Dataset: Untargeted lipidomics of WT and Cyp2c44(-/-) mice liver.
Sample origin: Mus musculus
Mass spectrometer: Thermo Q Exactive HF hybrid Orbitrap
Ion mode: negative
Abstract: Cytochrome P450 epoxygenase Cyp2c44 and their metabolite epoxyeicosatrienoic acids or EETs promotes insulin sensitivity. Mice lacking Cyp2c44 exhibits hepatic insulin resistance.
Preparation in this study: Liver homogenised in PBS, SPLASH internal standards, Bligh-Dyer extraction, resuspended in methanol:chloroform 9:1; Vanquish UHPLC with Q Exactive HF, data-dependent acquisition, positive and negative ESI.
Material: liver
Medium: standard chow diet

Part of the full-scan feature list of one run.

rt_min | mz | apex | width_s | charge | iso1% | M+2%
6.29 | 384.3570 | 2.2e5 | 5 | - | - | -
6.31 | 560.3296 | 4.3e5 | 4 | - | - | -
6.33 | 511.4006 | 1.1e6 | 7 | 1 | 30 | -
6.33 | 341.2070 | 1.0e6 | 4 | - | - | -
6.33 | 253.2174 | 8.2e5 | 8 | - | - | -
6.33 | 481.4263 | 8.1e5 | 7 | - | - | -
6.33 | 631.4741 | 7.8e5 | 3 | - | - | -
6.33 | 469.3533 | 5.4e5 | 8 | - | - | -
6.33 | 368.2809 | 4.0e5 | 6 | - | - | -
6.33 | 565.4110 | 2.8e5 | 9 | - | - | -
6.33 | 576.3303 | 2.5e5 | 4 | - | - | -
6.33 | 397.2599 | 2.4e5 | 14 | - | - | -
6.33 | 542.4141 | 2.3e5 | 8 | - | - | -
6.33 | 711.5415 | 1.9e5 | 8 | - | - | -
6.33 | 769.5476 | 1.7e5 | 7 | - | - | -
6.33 | 215.1291 | 1.5e5 | 17 | - | - | -
6.34 | 455.3749 | 9.5e5 | 8 | - | - | -
6.34 | 583.4569 | 7.1e5 | 17 | 1 | 39 | -
6.34 | 567.4270 | 6.5e5 | 17 | - | - | -
6.34 | 625.4697 | 5.9e5 | 9 | - | - | -
6.34 | 537.4167 | 5.5e5 | 8 | 1 | 46 | -
6.34 | 299.2599 | 5.5e5 | 6 | - | - | -
6.34 | 429.2860 | 4.6e5 | 6 | - | - | -
6.34 | 441.3969 | 4.2e5 | 6 | - | - | -
6.34 | 667.5150 | 4.1e5 | 18 | - | - | -
6.34 | 660.3873 | 3.9e5 | 9 | - | - | -
6.34 | 597.4731 | 3.5e5 | 7 | - | - | -
6.34 | 515.3221 | 3.5e5 | 6 | - | - | -
6.34 | 579.4268 | 3.4e5 | 8 | 1 | 43 | -
6.34 | 723.5412 | 3.1e5 | 8 | - | - | -
6.34 | 641.4636 | 3.1e5 | 8 | - | - | -
6.34 | 399.2757 | 3.0e5 | 6 | - | - | -
6.34 | 549.4173 | 2.9e5 | 8 | - | - | -
6.34 | 653.4638 | 2.9e5 | 7 | - | - | -
6.34 | 311.2598 | 2.2e5 | 6 | - | - | -
6.34 | 693.4938 | 2.1e5 | 5 | - | - | -
6.34 | 285.2439 | 2.0e5 | 9 | - | - | -
6.34 | 868.4984 | 2.0e5 | 9 | - | - | -
6.34 | 569.4775 | 1.9e5 | 11 | - | - | -
6.34 | 585.4724 | 1.8e5 | 11 | - | - | -
